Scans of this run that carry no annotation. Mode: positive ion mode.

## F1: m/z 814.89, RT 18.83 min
mz = [625.4352, 683.5889, 685.5676, 686.4554, 687.5101, 697.5737, 701.6740, 702.6403, 711.6036, 726.6194, 727.5716, 729.3911, 739.6346, 740.5452, 741.4698, 750.5029, 751.4069, 752.4894, 753.4910, 754.4031, 755.4626, 764.5078, 765.4954, 768.4683, 770.5941, 771.6192, 777.7717, 778.5428, 779.4297, 782.4554, 783.5137, 784.7115, 785.6138, 786.6063, 796.5671, 797.5278];
abundance = [0.071, 0.065, 0.067, 0.109, 0.145, 0.059, 0.066, 0.072, 0.079, 0.077, 0.074, 0.058, 0.067, 0.098, 0.184, 0.068, 0.066, 0.097, 0.150, 0.135, 0.221, 0.068, 0.065, 0.103, 0.400, 0.312, 0.055, 0.150, 0.122, 1.000, 0.805, 0.069, 0.061, 0.060, 0.746, 0.518];

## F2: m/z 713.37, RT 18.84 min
mz = [486.4376, 523.3668, 539.4285, 553.4080, 567.3171, 581.5212, 585.4122, 595.4498, 598.5906, 599.5636, 600.6547, 609.5105, 611.4826, 623.5231, 625.4208, 637.4468, 638.5493, 639.4346, 641.3928, 650.4358, 651.4280, 652.4492, 653.4599, 663.4663, 668.6052, 669.4470, 675.2357, 676.5202, 677.5149, 680.5010, 681.3987, 682.5017, 683.5145, 685.5321, 694.6484, 695.4861];
abundance = [0.065, 0.053, 0.044, 0.056, 0.055, 0.047, 0.106, 0.067, 0.073, 0.298, 0.044, 0.057, 0.044, 0.041, 0.073, 0.105, 0.087, 0.161, 0.044, 0.057, 0.149, 0.094, 0.232, 0.051, 0.089, 0.268, 0.054, 0.064, 0.197, 0.479, 1.000, 0.055, 0.121, 0.047, 0.428, 0.559];

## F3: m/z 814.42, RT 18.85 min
mz = [570.4550, 588.6724, 595.2932, 612.4069, 682.0931, 684.2174, 686.3869, 701.4888, 702.6202, 725.6780, 726.5854, 732.5245, 739.5895, 740.5477, 741.6840, 746.1203, 750.6641, 751.8032, 752.5374, 753.5363, 754.5375, 755.5170, 764.5763, 769.8227, 770.5566, 776.5429, 777.6058, 778.4478, 779.3968, 781.5820, 782.4816, 783.5031, 784.6188, 795.8479, 796.5561, 797.5696];
abundance = [0.054, 0.076, 0.050, 0.055, 0.103, 0.056, 0.146, 0.087, 0.049, 0.051, 0.068, 0.054, 0.133, 0.163, 0.053, 0.050, 0.089, 0.081, 0.112, 0.076, 0.303, 0.113, 0.074, 0.165, 0.258, 0.051, 0.082, 0.146, 0.059, 0.288, 0.957, 0.194, 0.070, 0.259, 1.000, 0.103];

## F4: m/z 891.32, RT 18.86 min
mz = [715.3913, 733.5256, 745.6842, 762.6289, 763.5920, 771.5089, 773.6114, 787.4369, 800.5615, 801.4869, 802.5399, 803.7004, 811.4521, 815.4691, 816.5403, 817.4995, 827.5067, 828.6213, 829.6595, 830.5147, 831.6669, 840.5704, 841.3504, 846.0230, 846.6242, 847.6038, 853.6517, 854.5923, 855.5231, 858.5163, 859.5169, 861.5104, 862.5594, 863.5609, 872.6204, 873.5754];
abundance = [0.056, 0.055, 0.054, 0.066, 0.099, 0.055, 0.057, 0.047, 0.066, 0.061, 0.087, 0.093, 0.058, 0.100, 0.151, 0.156, 0.053, 0.116, 0.137, 0.104, 0.159, 0.071, 0.059, 0.060, 0.204, 0.179, 0.061, 0.129, 0.172, 0.753, 1.000, 0.081, 0.060, 0.071, 0.557, 0.578];

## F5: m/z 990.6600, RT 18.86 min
mz = [811.9722, 844.5541, 845.5626, 858.4280, 861.8234, 862.8385, 873.6315, 874.7231, 903.7164, 908.5693, 909.7053, 914.5962, 915.6289, 916.6211, 917.5901, 926.4186, 928.4369, 929.5414, 930.6182, 931.6722, 932.5433, 945.7045, 946.5680, 947.5510, 952.2925, 953.5974, 954.5300, 955.4385, 957.7972, 958.5654, 959.5670, 960.7013, 962.6965, 971.8907, 972.6399, 973.6777];
abundance = [0.047, 0.058, 0.055, 0.049, 0.067, 0.176, 0.053, 0.057, 0.043, 0.068, 0.043, 0.107, 0.064, 0.138, 0.085, 0.058, 0.131, 0.069, 0.167, 0.054, 0.045, 0.078, 0.265, 0.057, 0.046, 0.066, 0.129, 0.063, 0.338, 1.000, 0.177, 0.089, 0.050, 0.334, 0.533, 0.176];

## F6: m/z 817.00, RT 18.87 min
mz = [603.5844, 615.2477, 671.4965, 685.4749, 687.7189, 688.4536, 689.5053, 698.4716, 699.4685, 715.4922, 726.3048, 728.5676, 740.5908, 741.5701, 742.4750, 743.4688, 752.4624, 754.5294, 755.6868, 756.5027, 757.4504, 766.5068, 771.3507, 772.4911, 773.5081, 778.5330, 780.5482, 781.6122, 784.4086, 785.4262, 786.5345, 787.4456, 788.5927, 789.3923, 798.5104, 799.4728];
abundance = [0.050, 0.059, 0.056, 0.052, 0.054, 0.074, 0.049, 0.084, 0.055, 0.061, 0.053, 0.101, 0.114, 0.118, 0.155, 0.117, 0.054, 0.146, 0.146, 0.156, 0.155, 0.076, 0.069, 0.223, 0.224, 0.051, 0.170, 0.055, 1.000, 0.546, 0.070, 0.050, 0.080, 0.059, 0.653, 0.469];

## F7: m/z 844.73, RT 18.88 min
mz = [659.1978, 683.4593, 699.6693, 713.4790, 716.5753, 717.5461, 727.3136, 743.4927, 756.5028, 757.5957, 768.4991, 769.5458, 770.5381, 771.5145, 782.4960, 783.5452, 784.5537, 785.4603, 786.6413, 794.6851, 795.6461, 799.5677, 800.5638, 801.6166, 806.4639, 808.5709, 809.4718, 812.4732, 813.5063, 814.5220, 815.5167, 816.4395, 817.4353, 826.5381, 827.5064];
abundance = [0.044, 0.042, 0.044, 0.054, 0.115, 0.090, 0.041, 0.052, 0.049, 0.046, 0.061, 0.056, 0.116, 0.180, 0.061, 0.081, 0.203, 0.194, 0.045, 0.053, 0.040, 0.063, 0.209, 0.180, 0.048, 0.198, 0.066, 1.000, 0.690, 0.051, 0.063, 0.076, 0.063, 0.697, 0.310];

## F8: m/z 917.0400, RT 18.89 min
mz = [615.2292, 713.6151, 714.4854, 756.2505, 784.4266, 788.4684, 789.4042, 801.4981, 814.1580, 826.5535, 827.5684, 829.5565, 834.4411, 837.5389, 840.4792, 841.5760, 842.5195, 843.5185, 853.3431, 854.4384, 855.5519, 856.5322, 857.4631, 866.4924, 871.7964, 872.5482, 873.4211, 880.5504, 881.4615, 884.4555, 885.5049, 886.6400, 887.6606, 898.5529, 899.6144, 900.5981];
abundance = [0.063, 0.063, 0.051, 0.049, 0.049, 0.150, 0.144, 0.050, 0.085, 0.049, 0.097, 0.068, 0.052, 0.067, 0.070, 0.058, 0.130, 0.121, 0.048, 0.089, 0.125, 0.136, 0.166, 0.103, 0.079, 0.255, 0.189, 0.191, 0.099, 1.000, 0.583, 0.096, 0.061, 0.589, 0.473, 0.063];

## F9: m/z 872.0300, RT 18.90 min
mz = [681.5580, 709.4118, 725.6295, 726.7621, 743.5411, 744.6581, 753.5522, 783.5565, 795.5045, 796.4512, 797.4879, 798.5030, 807.4174, 809.5204, 810.6076, 811.4738, 812.5226, 821.6169, 826.8791, 827.5873, 828.5623, 833.5082, 835.5257, 836.5707, 839.4604, 840.4759, 841.5818, 843.4991, 853.4734, 854.5626];
abundance = [0.055, 0.053, 0.051, 0.047, 0.141, 0.088, 0.046, 0.089, 0.041, 0.042, 0.104, 0.052, 0.065, 0.127, 0.076, 0.140, 0.060, 0.066, 0.049, 0.254, 0.105, 0.064, 0.208, 0.079, 1.000, 0.460, 0.076, 0.051, 0.770, 0.399];

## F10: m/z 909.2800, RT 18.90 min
mz = [707.5314, 735.1773, 763.4912, 777.5858, 779.4921, 780.5085, 781.4810, 807.5161, 817.7180, 819.5780, 820.5323, 821.5699, 832.1021, 833.4366, 834.6418, 835.5496, 844.5467, 845.5836, 846.5975, 847.5776, 848.5560, 849.6359, 858.5035, 859.5200, 864.5308, 865.5091, 872.5389, 873.5048, 876.4786, 877.4906, 878.4692, 879.6429, 881.6612, 890.4510, 891.5041, 900.1262];
abundance = [0.046, 0.050, 0.074, 0.046, 0.048, 0.094, 0.195, 0.044, 0.045, 0.055, 0.047, 0.085, 0.054, 0.084, 0.108, 0.146, 0.056, 0.060, 0.102, 0.136, 0.104, 0.173, 0.071, 0.061, 0.170, 0.233, 0.095, 0.169, 0.731, 1.000, 0.051, 0.084, 0.059, 0.622, 0.583, 0.051];

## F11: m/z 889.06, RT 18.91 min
mz = [673.4536, 697.3155, 727.4636, 756.5291, 757.5645, 760.5661, 761.5694, 770.7599, 785.3346, 786.4623, 789.5710, 800.4509, 801.5206, 812.5212, 813.5048, 814.5467, 815.6483, 824.4147, 825.5635, 826.6027, 827.7272, 828.5257, 829.4536, 838.4781, 839.3546, 844.4863, 845.4577, 852.5980, 853.5863, 856.4612, 857.4830, 858.6407, 859.6870, 860.7359, 870.4930, 871.5789];
abundance = [0.048, 0.053, 0.062, 0.048, 0.067, 0.116, 0.097, 0.051, 0.048, 0.084, 0.060, 0.054, 0.068, 0.084, 0.055, 0.171, 0.158, 0.069, 0.053, 0.103, 0.154, 0.140, 0.196, 0.109, 0.076, 0.243, 0.306, 0.172, 0.089, 1.000, 0.750, 0.056, 0.088, 0.057, 0.816, 0.508];

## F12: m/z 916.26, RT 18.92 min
mz = [753.4330, 757.7269, 783.4274, 785.4767, 787.5527, 788.5201, 811.5173, 827.4758, 835.5533, 840.6050, 841.4781, 842.5681, 851.3858, 852.5595, 853.5059, 854.4395, 855.5258, 856.5415, 865.5739, 871.3389, 872.4681, 877.4899, 879.5556, 880.5611, 883.5486, 884.5273, 885.5231, 887.4579, 897.5583, 898.5196, 899.6426];
abundance = [0.041, 0.041, 0.060, 0.042, 0.124, 0.069, 0.054, 0.074, 0.040, 0.060, 0.109, 0.057, 0.066, 0.043, 0.105, 0.046, 0.128, 0.098, 0.051, 0.218, 0.155, 0.043, 0.212, 0.065, 1.000, 0.558, 0.104, 0.042, 0.523, 0.375, 0.050];

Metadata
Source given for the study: uncultured eukaryote
Acquired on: LTQ XL
Preparation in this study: Seawater dissolved organic matter extracted on PPL resin, eluted with methanol; LTQ XL mass spectrometry.
Material: marine dissolved organic matter from seawater
Method: LTQ XL
Setting: pier seawater
Extract: PPL resin solid-phase extraction, methanol eluate
Title: SIO Pierwater Marine DOM extract by PPL Resin
